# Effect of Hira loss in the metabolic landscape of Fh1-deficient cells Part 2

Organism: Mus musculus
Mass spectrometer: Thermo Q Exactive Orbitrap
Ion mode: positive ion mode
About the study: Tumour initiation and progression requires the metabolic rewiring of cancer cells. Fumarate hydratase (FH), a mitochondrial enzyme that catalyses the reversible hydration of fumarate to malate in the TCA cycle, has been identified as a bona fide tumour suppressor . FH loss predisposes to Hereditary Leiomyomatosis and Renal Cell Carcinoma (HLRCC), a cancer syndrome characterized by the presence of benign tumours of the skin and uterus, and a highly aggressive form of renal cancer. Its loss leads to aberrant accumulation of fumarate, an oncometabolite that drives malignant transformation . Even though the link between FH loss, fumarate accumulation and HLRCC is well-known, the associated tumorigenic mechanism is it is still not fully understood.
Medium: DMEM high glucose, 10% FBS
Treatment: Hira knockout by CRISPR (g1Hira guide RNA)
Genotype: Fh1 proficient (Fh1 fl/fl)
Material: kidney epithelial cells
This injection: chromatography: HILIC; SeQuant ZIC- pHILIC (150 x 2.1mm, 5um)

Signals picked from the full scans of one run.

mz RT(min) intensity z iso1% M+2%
72.081 6.07 1.0e7 1 5 -
119.090 6.07 4.6e6 1 3 -
126.136 6.13 4.6e7 1 5 1
80.131 6.13 7.4e6 1 5 -
83.060 6.13 2.8e6 - - -
72.081 6.15 7.0e6 - - -
170.092 6.17 1.6e7 1 8 1
119.090 6.20 3.1e6 - - -
173.092 6.22 2.0e6 - - -
124.087 6.24 1.5e6 - - -
171.113 6.36 7.0e6 - - -
116.071 6.38 1.9e8 1 3 -
70.065 6.43 4.2e6 - - -
102.128 6.43 1.4e6 - - -
116.065 6.45 2.2e6 - - -
70.065 6.53 6.0e6 - - -
157.097 6.57 2.7e6 - - -
116.083 6.57 1.9e6 - - -
70.065 6.59 6.8e6 1 7 -
116.071 6.62 4.9e8 1 0 -
117.074 6.62 2.9e7 1 2 1
327.158 6.62 4.7e6 - - -
116.058 6.66 1.7e6 - - -
116.084 6.66 1.7e6 - - -
83.060 6.70 3.2e6 - - -
116.074 6.70 1.6e6 - - -
171.113 6.91 6.6e6 - - -
83.060 6.91 2.7e6 - - -
104.071 7.01 2.7e6 - - -
170.092 7.01 1.8e6 - - -
122.081 7.18 2.2e6 - - -
136.076 7.22 2.8e6 - - -
170.092 7.22 2.6e6 - - -
333.169 7.27 1.7e6 - - -
162.112 7.29 9.3e6 - - -
171.113 7.29 7.3e6 - - -
165.055 7.29 4.5e6 - - -
122.081 7.35 7.1e6 1 5 -
104.071 7.37 3.1e6 1 6 -
165.054 7.39 1.2e7 - - -
119.049 7.43 2.3e6 - - -
190.107 7.43 1.9e6 - - -
171.113 7.45 8.0e6 - - -
239.139 7.45 4.1e6 1 14 -
212.118 7.45 1.4e6 - - -
102.128 7.47 2.8e6 1 9 -
119.049 7.47 2.2e6 - - -
166.058 7.50 1.8e6 - - -
83.060 7.54 2.9e6 - - -
116.071 7.54 1.8e6 - - -
123.044 7.58 6.7e6 - - -
147.044 7.58 4.1e6 1 10 -
182.081 7.60 1.2e8 1 10 1
162.112 7.60 3.0e7 1 8 1
165.055 7.60 2.4e7 1 10 1
136.076 7.60 2.4e7 1 9 -
104.071 7.60 2.7e6 - - -
223.108 7.60 1.5e6 1 17 -
119.049 7.66 3.4e6 - - -
116.071 7.66 1.3e6 - - -
102.128 7.68 1.4e6 - - -
137.079 7.70 2.1e6 1 4 -
119.049 7.79 2.4e6 - - -
146.117 7.81 7.2e6 1 7 -
501.054 7.93 2.0e6 - - -
340.047 7.93 1.6e6 - - -
499.057 7.96 2.7e6 - - -
338.050 7.96 2.3e6 - - -
446.054 7.96 2.1e6 - - -
448.051 7.96 1.4e6 - - -
713.066 7.98 1.3e7 1 11 80
711.069 7.98 1.0e7 1 11 -
709.072 7.98 5.4e6 1 10 -
497.060 7.98 2.0e6 1 6 -
444.057 7.98 2.0e6 - - -
717.060 8.00 5.8e6 1 7 43
171.113 8.17 9.1e6 - - -
205.068 8.21 3.7e6 - - -
104.071 8.29 5.9e6 - - -
166.053 8.35 2.2e6 1 7 6
171.113 8.37 1.0e7 - - -
175.108 8.42 5.7e6 1 7 -
117.066 8.56 7.8e6 1 5 -
116.071 8.60 2.1e6 1 5 4
171.113 8.63 1.0e7 - - -
104.071 8.71 6.8e6 - - -
423.183 8.71 1.6e6 - - -
247.129 8.73 2.8e6 1 12 -
315.158 8.82 1.7e6 - - -
247.058 8.82 1.3e6 1 9 -
188.103 8.98 1.3e7 1 8 29
445.165 9.00 3.9e6 1 18 -
275.135 9.05 2.3e6 1 12 -
104.071 9.07 7.9e6 1 5 -
83.060 9.09 2.6e6 - - -
171.113 9.11 1.3e7 - - -
193.095 9.11 1.6e6 1 9 -
120.065 9.21 1.4e8 1 0 1
102.055 9.21 2.6e7 1 5 -
194.084 9.21 9.9e6 1 8 4
83.060 9.21 2.5e6 1 8 -
212.095 9.23 2.0e8 1 8 4
171.113 9.23 1.5e7 1 9 -
74.060 9.23 9.2e6 1 4 -
121.069 9.23 6.1e6 1 3 -
203.053 9.25 1.7e6 - - -
114.091 9.27 1.4e6 - - -
212.084 9.27 1.3e6 - - -
276.191 9.34 2.0e6 1 15 -
234.077 9.36 3.9e7 1 8 4
250.051 9.36 2.6e6 1 10 9
212.091 9.38 2.4e6 - - -
106.086 9.38 1.6e6 - - -
132.065 9.42 2.8e6 - - -
349.117 9.46 3.3e7 1 13 4
167.048 9.50 1.9e6 - - -
132.065 9.52 4.1e7 1 4 1
102.055 9.54 2.9e6 - - -
128.018 9.54 2.4e6 - - -
343.153 9.54 2.1e6 1 13 -
110.071 9.54 2.0e6 - - -
133.069 9.56 2.6e6 1 10 -
90.055 9.58 1.1e7 - - -
167.048 9.58 3.9e6 1 5 5
132.077 9.60 4.5e8 1 7 -
126.022 9.60 6.7e7 1 2 1
156.077 9.60 4.8e7 - - -
251.036 9.60 3.5e6 - - -
132.034 9.65 1.5e6 - - -
156.077 9.67 6.0e7 1 6 -
90.055 9.67 5.9e7 1 4 -
132.077 9.69 1.2e9 1 3 -
110.071 9.69 8.4e6 1 6 -
215.069 9.69 2.0e6 - - -
90.055 9.71 6.3e7 1 4 -
133.074 9.71 1.4e7 1 4 -
133.080 9.73 5.7e7 1 1 -
132.072 9.73 9.5e6 - - -
132.073 9.73 9.2e6 - - -
263.146 9.73 7.6e6 1 7 -
343.164 9.73 7.6e6 - - -
132.092 9.73 4.1e6 - - -
132.060 9.73 3.7e6 - - -
132.035 9.73 3.1e6 - - -
132.117 9.73 3.0e6 - - -
132.056 9.73 1.3e6 - - -
389.179 9.75 1.5e7 1 13 -
132.082 9.75 8.5e6 - - -
114.066 9.75 4.4e6 - - -
104.107 9.75 4.1e6 1 5 -
258.099 9.75 2.9e6 1 6 -
258.092 9.75 1.4e6 - - -
79.021 9.75 1.3e6 - - -
132.062 9.77 3.4e6 - - -
132.119 9.77 2.3e6 - - -
132.088 9.77 1.5e6 - - -
258.110 9.79 4.9e8 1 9 1
83.060 9.79 3.2e6 - - -
129.066 9.79 3.1e6 - - -
133.080 9.81 4.2e7 - - -
515.213 9.81 1.2e7 1 18 4
132.037 9.81 1.9e6 - - -
259.107 9.81 1.9e6 - - -
132.086 9.81 1.7e6 - - -
184.073 9.83 1.3e6 - - -
469.198 9.85 4.2e6 1 18 -
132.094 9.88 2.1e6 - - -
537.195 9.88 1.8e6 - - -
280.092 9.90 5.9e6 1 9 -
102.128 9.90 1.8e6 - - -
491.180 9.90 1.4e6 - - -
129.066 9.92 1.9e7 1 5 -
290.134 9.96 6.2e6 1 11 -
111.055 9.96 1.3e6 - - -
156.077 9.98 5.2e7 - - -
110.071 9.98 7.3e6 1 7 -
367.164 10.00 2.9e6 - - -
110.027 10.02 6.1e6 1 2 4
171.113 10.04 9.4e6 - - -
239.139 10.09 2.1e6 1 15 -
170.058 10.11 3.2e6 - - -
171.113 10.13 9.4e6 - - -
445.165 10.13 1.9e6 1 15 11
102.128 10.15 1.6e6 - - -
90.055 10.15 1.6e6 - - -
131.053 10.17 3.1e6 - - -
147.076 10.19 1.5e8 1 5 -
84.044 10.21 5.9e6 - - -
170.058 10.23 8.5e6 1 4 -
147.124 10.25 1.5e6 - - -
130.044 10.27 3.1e6 - - -
83.060 10.27 2.6e6 - - -
359.168 10.27 1.6e6 - - -
147.076 10.30 8.2e8 1 6 1
84.044 10.30 1.9e7 - - -
101.071 10.30 1.2e7 - - -
293.145 10.30 2.0e6 1 10 -
130.050 10.32 6.2e8 1 6 1
171.076 10.32 3.2e7 1 9 -
102.128 10.32 2.0e6 - - -
